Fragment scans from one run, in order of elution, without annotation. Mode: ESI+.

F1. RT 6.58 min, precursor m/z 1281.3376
120.0793	989
129.1014	999
136.0752	407
216.0963	300
259.1043	283
284.1216	351
630.4153	322
712.3222	318
716.4411	310
823.5032	321
824.0039	318
889.0251	344
889.5286	298
996.5704	348
997.0679	275
1047.0929	351
1047.5962	397
1048.1005	399

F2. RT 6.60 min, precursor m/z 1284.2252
120.0806	922
129.1021	999
132.1020	292
136.0749	541
216.0973	368
277.1181	283
284.1247	401
716.4428	285
823.5040	599
824.0064	379
889.0259	318
889.5269	409
940.0504	338
997.0754	281
1047.1012	561
1047.5995	423
1048.1036	374
1103.6418	278

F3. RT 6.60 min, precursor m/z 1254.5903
102.0529	299
110.0697	400
120.0803	999
129.1015	997
136.0755	740
140.0698	224
143.1163	307
191.1202	251
203.1022	356
211.1445	236
284.1218	659
302.2052	299
397.2068	394
656.8469	278
684.8634	225
685.3746	231
686.7715	235
731.1380	226

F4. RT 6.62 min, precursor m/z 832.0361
102.0540	181
120.0798	999
129.1008	825
187.0685	230
187.1425	168
201.1214	153
215.1369	195
216.0948	350
242.1481	186
259.1037	275
277.1160	152
286.1371	146
356.1411	204
630.4114	175
716.4365	257
716.9380	239
823.5001	189
824.0040	146

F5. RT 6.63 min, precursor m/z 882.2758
102.0535	166
120.0794	999
129.1010	638
173.1267	158
186.1219	141
187.0694	189
187.1423	181
215.1363	201
216.0961	299
227.1002	143
242.1472	174
259.1041	218
277.1158	153
356.1417	178
716.4374	292
716.9369	253
823.5019	240
824.0040	217

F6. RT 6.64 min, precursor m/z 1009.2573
120.0814	999
129.1027	650
173.1289	141
197.1287	140
198.0868	151
215.1402	145
216.0985	384
242.1510	168
259.1081	304
277.1199	139
356.1461	239
364.1538	146
716.4447	272
716.9476	214
823.5115	249
824.0121	284
840.3923	209
889.0363	146

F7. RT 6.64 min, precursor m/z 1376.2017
103.0536	225
110.0718	535
120.0817	999
129.0679	367
129.1021	954
136.0754	926
143.1175	300
183.1482	299
189.1249	229
201.1210	229
219.1124	223
284.1256	374
684.6152	322
730.6517	226
731.1467	283
731.4008	255
738.3489	218
875.1336	405

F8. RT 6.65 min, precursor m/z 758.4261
110.0718	649
120.0811	584
129.1025	999
130.0654	244
136.0760	455
159.0905	447
169.1350	126
171.1119	117
173.1285	133
183.1142	125
183.1499	142
185.0932	193
185.1662	152
201.1230	214
209.1022	145
240.1349	193
298.1427	125
312.1579	156

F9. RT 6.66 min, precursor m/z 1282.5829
120.0812	999
121.0856	283
129.1022	771
136.0759	765
157.0984	222
185.0936	317
189.1248	260
203.1028	251
284.1249	292
369.2143	254
685.1157	282
685.3725	252
773.4979	227
824.5099	231
889.0388	245
889.5370	232
890.0247	357
1047.1051	234

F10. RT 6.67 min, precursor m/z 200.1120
106.0678	186
106.0927	36
107.0747	273
108.0474	208
108.9162	40
109.0549	999
110.0581	89
153.0739	39
155.0855	75
165.1089	41
166.0690	63
167.0778	66
170.0987	57
176.9404	36
182.1009	48
185.0881	126
198.0960	51
200.1125	422

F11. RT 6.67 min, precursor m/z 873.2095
110.0738	390
120.0839	618
129.1055	999
130.0683	311
136.0787	605
159.0955	621
167.0849	184
169.1385	165
183.1543	263
185.0967	195
201.0918	173
201.1263	243
213.0909	280
226.1613	176
812.4605	193
812.7883	185
813.1209	190
813.4615	164

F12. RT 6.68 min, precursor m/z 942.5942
120.0837	999
129.1052	779
136.0792	163
173.1335	160
213.0945	167
215.1454	250
216.1031	401
242.1562	208
259.1138	268
277.1243	237
356.1530	165
630.4323	178
716.4617	248
716.9642	210
773.0091	199
773.5053	193
823.5314	279
824.0316	209

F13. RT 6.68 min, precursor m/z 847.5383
110.0741	529
120.0834	649
129.1051	999
130.0690	223
132.0838	164
136.0787	630
157.1021	170
159.0956	497
167.0858	150
183.1531	141
185.0958	217
201.0932	133
211.1490	145
212.1078	133
223.1138	133
237.1372	170
812.4551	134
812.7907	186

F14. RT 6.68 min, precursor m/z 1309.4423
110.0755	535
120.0840	931
129.0661	204
129.1050	999
136.0791	535
143.1216	302
159.0970	276
167.0845	230
185.0971	380
187.0754	232
189.1278	248
225.1309	218
254.1248	274
284.1297	495
684.8796	313
713.1578	218
875.1664	299
1172.7845	199

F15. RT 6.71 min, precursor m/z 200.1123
106.0675	172
107.0750	213
108.0482	185
109.0553	999
110.0584	96
149.0269	175
150.0293	66
155.0898	65
160.9720	55
165.0727	59
167.0766	71
170.9789	39
178.0104	41
182.0961	85
183.0889	52
185.0907	41
196.9766	56
200.1113	406

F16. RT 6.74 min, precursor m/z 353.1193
93.9894	76
112.0009	63
121.0066	89
130.0121	167
139.0167	158
149.0257	288
167.9986	150
177.0038	318
181.0169	94
186.0099	583
189.0244	63
195.0154	999
204.0203	565
207.0339	78
223.0470	185
225.0495	64
233.0157	63
251.0245	73

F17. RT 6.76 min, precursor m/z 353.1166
102.9955	64
130.0103	95
139.0161	88
149.0244	235
167.9972	173
177.0028	123
177.0577	62
186.0092	274
189.0250	73
195.0148	999
204.0188	320
204.9847	65
207.0365	87
209.0303	54
223.0481	114
225.0458	71
251.0241	49
269.0373	55

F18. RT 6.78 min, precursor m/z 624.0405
477.9928	52
540.0116	123
558.0222	37
622.0369	999

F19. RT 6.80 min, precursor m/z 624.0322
475.9927	37
477.9884	62
540.0058	124
558.0156	41
622.0302	999

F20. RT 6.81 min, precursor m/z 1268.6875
110.0689	296
120.0814	999
129.1013	500
136.0744	396
183.1105	192
189.1214	270
191.1159	241
200.1041	206
219.1129	196
226.1174	200
240.0933	249
249.1634	201
284.1241	470
369.2110	269
656.8412	194
685.1173	370
713.1253	197
912.8245	241

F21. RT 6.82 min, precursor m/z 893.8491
110.0716	225
120.0802	996
129.1022	999
136.0756	579
159.0924	179
169.0958	164
173.1285	170
185.1284	200
185.1652	169
186.1211	276
200.1408	191
201.1222	188
214.1552	159
215.1399	362
258.1406	267
299.1440	156
716.9406	190
765.3773	156

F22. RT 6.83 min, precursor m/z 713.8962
102.0535	293
110.0705	548
119.0482	272
120.0806	971
129.1015	999
136.0774	326
159.0904	395
169.0978	258
173.1239	278
186.1247	287
197.1260	337
201.1243	374
213.1614	284
215.1418	354
216.1026	261
228.1320	258
233.0905	286
266.1231	255

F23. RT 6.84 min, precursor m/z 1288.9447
103.0556	254
110.0699	430
120.0807	704
129.0645	381
129.1009	999
136.0753	826
138.0527	261
141.1021	328
143.1169	254
152.0565	238
185.0887	303
189.1211	253
201.1220	285
204.0879	229
211.1464	285
284.1235	729
656.8399	245
685.1166	257

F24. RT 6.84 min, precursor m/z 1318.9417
110.0717	237
120.0808	999
129.1024	571
130.1028	202
136.0753	354
152.0570	206
173.1262	218
183.1463	207
189.1202	284
191.1186	285
219.1101	206
226.1162	207
244.0933	223
284.1221	334
632.3220	271
656.5888	246
684.8690	235
804.3992	225

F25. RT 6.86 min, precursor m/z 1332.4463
104.0541	255
110.0723	397
120.0820	999
129.1040	738
136.0777	413
138.0566	250
143.1187	250
157.1344	265
171.1117	330
185.0921	294
185.1691	286
189.1246	424
200.1024	258
219.1161	361
237.1337	224
284.1279	380
285.1297	226
656.8531	297

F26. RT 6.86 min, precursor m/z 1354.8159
110.0702	292
120.0819	999
129.1042	424
136.0634	234
136.0783	352
143.1180	219
152.0584	229
168.0652	202
171.1153	195
201.1254	218
284.1254	499
397.2142	195
563.2983	191
656.8421	222
677.8705	214
684.8723	311
842.4284	203
912.4865	245

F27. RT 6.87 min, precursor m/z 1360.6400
110.0723	350
120.0817	820
129.1023	516
136.0773	999
141.1045	311
143.1192	290
152.0604	247
185.1655	217
189.1281	324
200.1046	243
219.1127	257
226.1196	288
284.1272	521
656.5928	272
684.8704	201
685.1215	200
731.1503	202
912.8218	537

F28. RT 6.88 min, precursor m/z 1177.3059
110.0738	293
120.0812	999
129.1040	667
136.0768	495
159.0945	226
173.1286	314
186.1280	192
201.1248	187
226.1182	276
284.1265	286
325.1895	184
356.1499	226
369.2184	219
405.1643	213
630.4324	232
649.6033	213
656.5977	191
889.5416	190

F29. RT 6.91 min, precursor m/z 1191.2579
110.0722	346
120.0814	881
129.1019	999
130.1054	272
132.1018	339
136.0776	538
143.1212	205
189.1241	329
195.0845	211
215.1416	218
216.0971	273
226.1186	343
235.1110	255
284.1280	288
357.1423	421
585.1246	209
656.6002	352
730.8975	260

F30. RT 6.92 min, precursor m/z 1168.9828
110.0723	407
120.0810	995
129.1033	999
136.0770	914
159.0765	316
169.0975	331
191.1197	274
200.1046	702
201.1283	308
213.0895	337
240.1343	289
244.0971	274
257.1998	297
284.1249	494
326.1697	320
454.2419	269
632.8444	290
1112.7913	282

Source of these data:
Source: Homo sapiens
Mass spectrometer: maXis
Method: aqueous extract, maXis
Material: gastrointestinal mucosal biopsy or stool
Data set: Human dataset
